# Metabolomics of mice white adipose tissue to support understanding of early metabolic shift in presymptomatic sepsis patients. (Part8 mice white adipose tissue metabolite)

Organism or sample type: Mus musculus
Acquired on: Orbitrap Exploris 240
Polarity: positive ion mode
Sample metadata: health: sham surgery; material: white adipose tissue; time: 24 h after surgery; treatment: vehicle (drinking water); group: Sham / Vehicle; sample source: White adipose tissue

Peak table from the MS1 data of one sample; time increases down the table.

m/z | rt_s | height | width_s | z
359.291 | 539 | 3.4e5 | 4 | -
579.292 | 539 | 2.1e5 | 3 | -
310.201 | 539 | 1.6e5 | 4 | -
357.147 | 539 | 8.5e4 | 3 | -
255.194 | 540 | 8.8e4 | 3 | -
129.055 | 540 | 3.8e5 | 4 | -
217.143 | 540 | 3.2e5 | 9 | -
332.331 | 540 | 2.9e5 | 3 | -
111.044 | 540 | 2.0e5 | 5 | -
86.060 | 540 | 7.3e4 | 4 | -
246.862 | 540 | 6.7e4 | 4 | -
399.235 | 541 | 5.5e5 | 5 | 1
277.237 | 541 | 2.9e5 | 4 | -
258.279 | 541 | 1.2e5 | 3 | -
263.889 | 541 | 1.1e5 | 22 | -
190.077 | 541 | 7.7e4 | 6 | -
503.822 | 541 | 6.9e4 | 5 | -
293.209 | 541 | 2.2e5 | 5 | -
394.280 | 541 | 1.4e5 | 3 | -
543.340 | 541 | 1.2e5 | 13 | -
209.190 | 541 | 1.2e5 | 11 | -
282.279 | 541 | 9.8e4 | 11 | -
99.044 | 541 | 8.2e4 | 4 | -
87.084 | 542 | 2.1e5 | 22 | -
495.224 | 542 | 8.2e4 | 12 | -
313.177 | 543 | 1.2e5 | 3 | -
253.179 | 543 | 8.7e4 | 11 | -
151.112 | 543 | 8.6e4 | 11 | -
275.222 | 543 | 7.7e5 | 4 | -
198.185 | 543 | 9.7e4 | 7 | -
609.380 | 543 | 8.4e4 | 5 | -
292.285 | 544 | 6.9e5 | 4 | -
275.258 | 544 | 6.6e5 | 4 | -
355.215 | 544 | 3.5e5 | 4 | -
183.174 | 544 | 2.1e5 | 8 | -
163.112 | 544 | 2.0e5 | 9 | -
316.321 | 544 | 1.9e5 | 3 | -
200.128 | 544 | 1.0e5 | 12 | -
521.327 | 544 | 9.0e4 | 5 | -
397.237 | 545 | 5.9e5 | 7 | 1
357.244 | 545 | 4.4e5 | 5 | -
406.297 | 545 | 3.1e5 | 5 | -
225.185 | 545 | 1.7e5 | 7 | -
659.983 | 545 | 1.7e5 | 22 | -
396.240 | 545 | 1.6e5 | 5 | -
394.316 | 545 | 1.6e5 | 4 | -
332.860 | 545 | 1.3e5 | 24 | -
252.997 | 545 | 1.2e5 | 23 | -
422.348 | 545 | 1.2e5 | 4 | -
92.811 | 545 | 1.1e5 | 3 | -
141.091 | 545 | 9.9e4 | 23 | -
392.281 | 545 | 6.7e5 | 6 | -
375.255 | 545 | 2.9e5 | 5 | -
415.248 | 545 | 2.5e5 | 6 | -
727.479 | 545 | 2.3e5 | 3 | -
131.070 | 545 | 1.7e5 | 7 | -
538.145 | 545 | 1.6e5 | 3 | -
410.292 | 545 | 1.4e5 | 5 | -
288.922 | 545 | 1.1e5 | 23 | -
129.053 | 545 | 1.1e5 | 10 | -
403.233 | 545 | 9.9e4 | 7 | -
223.169 | 545 | 9.8e4 | 23 | -
225.132 | 545 | 9.4e4 | 23 | -
411.253 | 546 | 2.0e5 | 5 | -
405.301 | 546 | 1.2e5 | 5 | -
366.865 | 546 | 1.2e5 | 16 | -
146.081 | 546 | 1.1e5 | 24 | -
321.167 | 547 | 7.6e5 | 4 | -
297.082 | 547 | 4.7e5 | 5 | -
659.481 | 547 | 2.1e5 | 20 | -
299.062 | 547 | 1.5e5 | 3 | -
125.096 | 547 | 1.1e5 | 9 | -
592.128 | 547 | 2.8e5 | 3 | -
253.143 | 547 | 1.4e5 | 11 | -
345.309 | 548 | 1.4e5 | 3 | -
378.813 | 548 | 1.1e5 | 9 | -
189.978 | 548 | 9.8e4 | 7 | -
72.044 | 548 | 9.1e4 | 7 | -
123.092 | 548 | 9.0e4 | 5 | -
299.258 | 548 | 8.9e4 | 7 | -
363.320 | 549 | 7.2e5 | 4 | 1
421.323 | 549 | 5.6e5 | 4 | 1
100.112 | 549 | 1.1e5 | 9 | -
361.327 | 549 | 1.1e5 | 7 | -
129.055 | 549 | 1.0e5 | 4 | -
236.072 | 549 | 1.0e5 | 5 | -
293.209 | 549 | 9.8e4 | 4 | -
198.185 | 549 | 8.3e4 | 5 | -
699.265 | 549 | 8.1e4 | 7 | -
499.314 | 549 | 9.5e4 | 5 | -
543.340 | 549 | 9.2e4 | 5 | -
787.926 | 550 | 1.5e5 | 5 | -
660.487 | 550 | 1.3e5 | 12 | -
264.253 | 550 | 1.1e5 | 4 | -
834.390 | 550 | 9.7e4 | 7 | -
376.298 | 550 | 9.5e4 | 5 | -
746.405 | 551 | 1.9e5 | 5 | -
237.221 | 551 | 1.2e5 | 14 | -
179.107 | 551 | 9.8e4 | 19 | -
290.926 | 551 | 8.9e4 | 5 | -
163.075 | 551 | 7.2e4 | 4 | -
423.241 | 551 | 6.5e5 | 4 | 1
255.232 | 551 | 3.7e5 | 18 | -
467.205 | 551 | 3.0e5 | 4 | -
445.224 | 551 | 2.0e5 | 3 | -
341.267 | 551 | 1.8e5 | 4 | -
458.181 | 551 | 1.7e5 | 3 | -
572.437 | 551 | 1.5e5 | 6 | -
115.039 | 551 | 1.4e5 | 13 | -
616.463 | 551 | 1.4e5 | 7 | -
311.116 | 551 | 1.1e5 | 3 | -
521.327 | 551 | 8.4e4 | 5 | -
427.267 | 552 | 5.1e5 | 5 | -
326.378 | 552 | 3.7e5 | 4 | -
387.274 | 552 | 2.3e5 | 5 | -
484.384 | 552 | 2.3e5 | 9 | -
528.411 | 552 | 2.2e5 | 7 | -
213.185 | 552 | 1.8e5 | 8 | -
350.326 | 552 | 1.7e5 | 3 | -
195.174 | 552 | 1.1e5 | 3 | -
372.893 | 552 | 1.1e5 | 5 | -
503.822 | 552 | 1.0e5 | 6 | -
308.280 | 553 | 5.9e5 | 9 | -
352.306 | 553 | 5.3e5 | 8 | 1
335.279 | 553 | 5.3e5 | 9 | -
396.332 | 553 | 3.9e5 | 5 | -
313.236 | 553 | 1.2e5 | 9 | -
709.236 | 554 | 2.2e5 | 9 | -
437.374 | 554 | 1.9e5 | 3 | -
295.226 | 554 | 1.0e5 | 7 | -
300.290 | 555 | 4.3e5 | 4 | -
746.668 | 555 | 3.5e5 | 9 | -
746.614 | 555 | 3.3e5 | 8 | -
709.335 | 555 | 2.3e5 | 9 | -
214.217 | 555 | 2.0e5 | 4 | -
321.148 | 555 | 1.4e5 | 3 | -
165.091 | 555 | 1.1e5 | 22 | -
336.283 | 555 | 9.6e4 | 7 | -
746.562 | 555 | 4.4e5 | 6 | -
415.210 | 555 | 3.2e5 | 6 | -
95.085 | 555 | 3.2e5 | 7 | -
306.264 | 555 | 3.0e5 | 5 | -
637.468 | 555 | 2.3e5 | 21 | 2
709.436 | 555 | 2.0e5 | 5 | -
834.274 | 555 | 1.8e5 | 8 | -
408.296 | 555 | 1.2e5 | 7 | -
121.101 | 555 | 1.0e5 | 17 | -
255.158 | 555 | 9.7e4 | 13 | -
579.404 | 556 | 5.9e5 | 3 | 1
318.244 | 556 | 5.0e5 | 4 | -
574.449 | 556 | 4.8e5 | 3 | -
301.218 | 556 | 4.7e5 | 4 | -
109.101 | 556 | 4.5e5 | 5 | -
323.200 | 556 | 4.3e5 | 4 | -
788.090 | 556 | 4.1e5 | 5 | -
201.185 | 556 | 3.8e5 | 4 | -
372.347 | 556 | 2.8e5 | 4 | -
746.509 | 556 | 2.7e5 | 11 | -
788.036 | 556 | 2.4e5 | 6 | -
332.262 | 556 | 2.3e5 | 3 | -
337.216 | 556 | 2.2e5 | 3 | -
315.234 | 556 | 2.1e5 | 3 | -
746.456 | 556 | 2.0e5 | 11 | -
394.329 | 556 | 1.9e5 | 3 | -
226.217 | 556 | 1.4e5 | 4 | -
783.573 | 556 | 1.2e5 | 28 | -
149.961 | 556 | 9.7e4 | 10 | -
97.065 | 556 | 9.3e4 | 33 | -
237.185 | 556 | 8.4e4 | 10 | -
310.238 | 557 | 6.5e5 | 3 | -
834.214 | 557 | 4.1e5 | 5 | -
385.293 | 557 | 4.1e5 | 4 | -
237.148 | 557 | 2.2e5 | 3 | -
787.979 | 557 | 2.1e5 | 14 | -
215.201 | 557 | 2.0e5 | 3 | -
375.146 | 557 | 1.9e5 | 3 | -
645.466 | 557 | 1.7e5 | 11 | -
394.352 | 557 | 1.6e5 | 4 | -
317.248 | 557 | 1.4e5 | 3 | -
158.096 | 557 | 1.4e5 | 32 | -
200.173 | 557 | 1.1e5 | 12 | -
363.311 | 557 | 7.7e5 | 4 | -
503.205 | 557 | 4.6e5 | 4 | -
655.512 | 557 | 1.7e5 | 5 | -
151.112 | 557 | 1.0e5 | 9 | -
206.089 | 557 | 9.2e4 | 12 | -
129.053 | 557 | 9.0e4 | 11 | -
233.190 | 558 | 4.0e5 | 4 | -
239.237 | 558 | 9.8e4 | 3 | -
211.133 | 558 | 9.7e4 | 18 | -
135.117 | 558 | 7.9e4 | 7 | -
257.247 | 558 | 1.2e5 | 5 | -
373.306 | 559 | 6.2e5 | 4 | 1
327.078 | 559 | 9.4e4 | 25 | -
175.090 | 560 | 1.1e5 | 26 | -
70.065 | 560 | 8.8e4 | 3 | -
376.298 | 560 | 1.1e5 | 5 | -
200.128 | 560 | 9.6e4 | 11 | -
387.274 | 561 | 5.5e5 | 9 | 1
438.379 | 561 | 1.1e5 | 12 | -
654.259 | 561 | 1.0e5 | 6 | -
429.319 | 562 | 6.3e5 | 3 | -
531.257 | 562 | 5.4e5 | 3 | 1
623.453 | 562 | 1.8e5 | 13 | -
407.337 | 562 | 1.7e5 | 3 | -
189.978 | 562 | 1.1e5 | 6 | -
179.107 | 562 | 8.8e4 | 3 | -
526.432 | 562 | 7.3e4 | 5 | -
355.285 | 562 | 2.5e5 | 5 | -
125.096 | 562 | 1.1e5 | 14 | -
225.148 | 562 | 1.1e5 | 8 | -
97.101 | 562 | 1.0e5 | 12 | -
763.471 | 562 | 9.9e4 | 4 | -
267.232 | 562 | 8.7e4 | 6 | -
247.227 | 563 | 5.5e5 | 5 | -
395.276 | 563 | 2.0e5 | 5 | -
85.101 | 563 | 1.2e5 | 34 | -
85.065 | 563 | 1.0e5 | 7 | -
198.185 | 563 | 9.0e4 | 5 | -
223.169 | 563 | 8.0e4 | 3 | -
253.216 | 564 | 2.0e5 | 5 | -
416.354 | 564 | 1.7e5 | 10 | -
115.039 | 564 | 1.3e5 | 5 | -
401.342 | 564 | 1.0e5 | 5 | -
381.265 | 564 | 1.0e5 | 7 | -
535.335 | 564 | 9.5e4 | 14 | -
564.359 | 564 | 8.4e4 | 11 | -
402.338 | 564 | 3.3e5 | 10 | -
443.241 | 564 | 1.3e5 | 7 | -
244.227 | 564 | 8.4e4 | 9 | -
405.285 | 565 | 7.9e5 | 5 | 1
739.606 | 565 | 4.7e5 | 9 | 1
267.268 | 565 | 3.4e5 | 12 | -
282.279 | 565 | 1.6e5 | 9 | -
623.955 | 565 | 1.1e5 | 9 | -
390.358 | 566 | 4.6e5 | 11 | -
271.190 | 566 | 4.0e5 | 4 | -
473.345 | 566 | 2.6e5 | 4 | -
741.458 | 566 | 2.3e5 | 6 | 2
288.217 | 566 | 2.3e5 | 3 | -
293.172 | 566 | 2.1e5 | 4 | -
615.957 | 566 | 1.7e5 | 22 | -
421.309 | 566 | 1.1e5 | 9 | -
332.860 | 566 | 1.1e5 | 17 | -
237.185 | 566 | 1.0e5 | 4 | -
408.296 | 566 | 1.0e5 | 5 | -
364.834 | 566 | 1.0e5 | 16 | -
296.899 | 566 | 9.3e4 | 10 | -
719.445 | 566 | 2.8e5 | 7 | 2
364.227 | 566 | 2.1e5 | 5 | -
697.432 | 567 | 4.5e5 | 7 | 2
344.226 | 567 | 3.1e5 | 14 | -
393.309 | 567 | 2.1e5 | 4 | -
99.044 | 567 | 9.1e4 | 9 | -
123.092 | 567 | 8.7e4 | 15 | -
520.333 | 568 | 1.1e5 | 11 | -
503.822 | 568 | 9.4e4 | 8 | -
86.060 | 568 | 7.7e4 | 3 | -
615.456 | 568 | 2.3e5 | 24 | -
349.181 | 568 | 1.3e5 | 5 | -
415.211 | 569 | 9.3e4 | 3 | -
221.117 | 569 | 8.9e4 | 10 | -
495.223 | 569 | 7.6e4 | 5 | -
300.290 | 569 | 7.4e4 | 5 | -
115.039 | 570 | 1.4e5 | 9 | -
438.379 | 570 | 1.0e5 | 14 | -
601.440 | 570 | 2.0e5 | 12 | -
200.128 | 570 | 9.8e4 | 5 | -
225.148 | 570 | 8.8e4 | 5 | -
119.086 | 570 | 8.7e4 | 5 | -
183.138 | 570 | 7.2e4 | 5 | -
397.292 | 571 | 1.3e5 | 3 | -
704.515 | 571 | 1.3e5 | 3 | -
357.300 | 571 | 1.0e5 | 3 | -
616.462 | 572 | 2.6e5 | 5 | -
660.489 | 572 | 2.0e5 | 4 | -
137.096 | 572 | 7.6e4 | 5 | -
572.437 | 573 | 3.1e5 | 4 | -
269.209 | 573 | 2.7e5 | 4 | -
264.253 | 573 | 2.5e5 | 4 | -
280.225 | 573 | 2.2e5 | 7 | -
361.222 | 573 | 1.9e5 | 5 | -
149.961 | 573 | 9.4e4 | 103 | -
528.410 | 574 | 3.5e5 | 4 | -
434.276 | 574 | 1.7e5 | 6 | -
600.698 | 574 | 8.4e4 | 6 | -
484.384 | 574 | 5.3e5 | 4 | 1
335.279 | 575 | 8.1e5 | 4 | -
680.425 | 575 | 7.9e5 | 3 | 1
352.306 | 575 | 7.4e5 | 4 | -
600.468 | 575 | 6.9e5 | 5 | 1
308.280 | 575 | 6.7e5 | 4 | 1
440.358 | 575 | 6.3e5 | 3 | 1
494.324 | 575 | 5.3e5 | 4 | -
408.253 | 575 | 1.7e5 | 9 | -
491.306 | 575 | 1.5e5 | 7 | -
313.235 | 575 | 1.3e5 | 4 | -
601.941 | 575 | 1.1e5 | 10 | -
298.310 | 575 | 1.1e5 | 7 | -
354.270 | 575 | 8.2e4 | 6 | -
284.331 | 576 | 6.4e5 | 7 | 1
433.776 | 576 | 2.2e5 | 9 | -
279.232 | 576 | 1.7e5 | 10 | -
297.242 | 576 | 1.7e5 | 23 | -
115.039 | 576 | 1.3e5 | 4 | -
143.070 | 576 | 9.5e4 | 5 | -
255.158 | 576 | 7.4e4 | 8 | -
330.337 | 576 | 5.8e5 | 4 | -
936.568 | 576 | 5.3e5 | 7 | 1
293.209 | 576 | 1.0e5 | 3 | -
235.206 | 576 | 9.1e4 | 3 | -
469.294 | 576 | 9.0e4 | 6 | -
892.542 | 577 | 7.7e5 | 9 | 1
724.451 | 577 | 3.9e5 | 5 | 1
644.494 | 577 | 2.4e5 | 3 | -
341.172 | 577 | 2.1e5 | 4 | -
579.427 | 577 | 1.6e5 | 16 | -
298.274 | 577 | 1.5e5 | 6 | -
105.070 | 577 | 1.3e5 | 3 | -
280.264 | 577 | 1.2e5 | 5 | -
537.535 | 577 | 1.0e5 | 13 | -
370.332 | 577 | 9.2e4 | 3 | -
433.274 | 578 | 4.0e5 | 8 | -
446.774 | 578 | 1.0e5 | 3 | -
503.822 | 578 | 9.4e4 | 17 | -
548.452 | 578 | 9.4e4 | 8 | -
594.446 | 578 | 7.8e4 | 4 | -
768.478 | 578 | 2.0e5 | 4 | -
241.216 | 578 | 1.9e5 | 8 | -
320.243 | 578 | 1.8e5 | 5 | -
200.128 | 578 | 8.4e4 | 3 | -
395.277 | 579 | 2.4e5 | 4 | -
387.274 | 579 | 2.2e5 | 5 | -
688.521 | 579 | 9.5e4 | 3 | -
440.268 | 579 | 7.0e4 | 6 | -
355.285 | 579 | 1.9e5 | 4 | -
115.038 | 579 | 1.6e5 | 4 | -
298.347 | 579 | 1.4e5 | 5 | -
443.241 | 579 | 1.1e5 | 3 | -
390.322 | 579 | 9.8e4 | 3 | -
375.290 | 580 | 5.0e5 | 5 | 2
199.133 | 580 | 2.4e5 | 5 | -
227.164 | 580 | 2.1e5 | 9 | -
332.279 | 580 | 1.4e5 | 5 | -
557.915 | 580 | 1.1e5 | 7 | -
364.834 | 580 | 1.1e5 | 22 | -
243.195 | 580 | 8.7e4 | 4 | -
415.211 | 580 | 8.6e4 | 23 | -
380.337 | 580 | 8.3e4 | 7 | -
249.206 | 580 | 7.7e4 | 15 | -
649.303 | 580 | 7.5e4 | 7 | -
231.159 | 581 | 7.4e5 | 5 | 1
397.304 | 581 | 4.4e5 | 4 | 2
319.267 | 581 | 1.2e5 | 5 | -
121.101 | 581 | 1.2e5 | 16 | -
295.225 | 581 | 8.2e4 | 5 | -
540.332 | 581 | 3.6e5 | 10 | -
139.112 | 581 | 1.9e5 | 5 | -
593.944 | 581 | 1.7e5 | 18 | -
301.216 | 581 | 1.4e5 | 4 | -
452.280 | 582 | 1.7e5 | 10 | -
420.319 | 582 | 1.3e5 | 7 | -
557.413 | 583 | 2.1e5 | 10 | -
277.180 | 583 | 9.2e4 | 211 | -
615.957 | 583 | 8.3e4 | 5 | -
183.138 | 583 | 8.3e4 | 34 | -
253.180 | 583 | 8.0e4 | 27 | -
89.085 | 583 | 7.1e4 | 4 | -
628.385 | 583 | 7.2e5 | 9 | 1
318.264 | 583 | 6.4e5 | 7 | -
496.306 | 583 | 2.5e5 | 10 | -
325.178 | 583 | 1.9e5 | 7 | -
441.330 | 583 | 1.9e5 | 3 | -
287.238 | 583 | 1.3e5 | 5 | -
237.185 | 583 | 7.2e4 | 9 | -
584.358 | 584 | 5.5e5 | 10 | 1
394.329 | 584 | 2.0e5 | 4 | -
177.112 | 584 | 1.8e5 | 4 | -
541.335 | 584 | 1.4e5 | 9 | -
115.039 | 584 | 1.3e5 | 7 | -
287.201 | 584 | 1.3e5 | 7 | -
557.348 | 584 | 9.9e4 | 8 | -
267.231 | 584 | 9.2e4 | 87 | -
103.075 | 584 | 9.0e4 | 14 | -
482.405 | 584 | 8.7e4 | 13 | -
372.347 | 585 | 4.7e5 | 3 | -
593.442 | 585 | 2.9e5 | 16 | -
391.314 | 585 | 2.1e5 | 3 | -
71.049 | 585 | 1.2e5 | 3 | -
183.174 | 585 | 8.2e4 | 37 | -
449.318 | 585 | 4.0e5 | 5 | -
465.292 | 585 | 1.1e5 | 3 | -
70.073 | 585 | 1.0e5 | 4 | -
512.795 | 585 | 8.4e4 | 22 | -
513.322 | 586 | 1.0e5 | 22 | -
343.295 | 587 | 2.1e5 | 10 | -
175.090 | 587 | 9.7e4 | 71 | -
479.371 | 587 | 7.3e4 | 7 | -
135.117 | 587 | 6.4e4 | 4 | -
528.768 | 587 | 7.9e4 | 6 | -
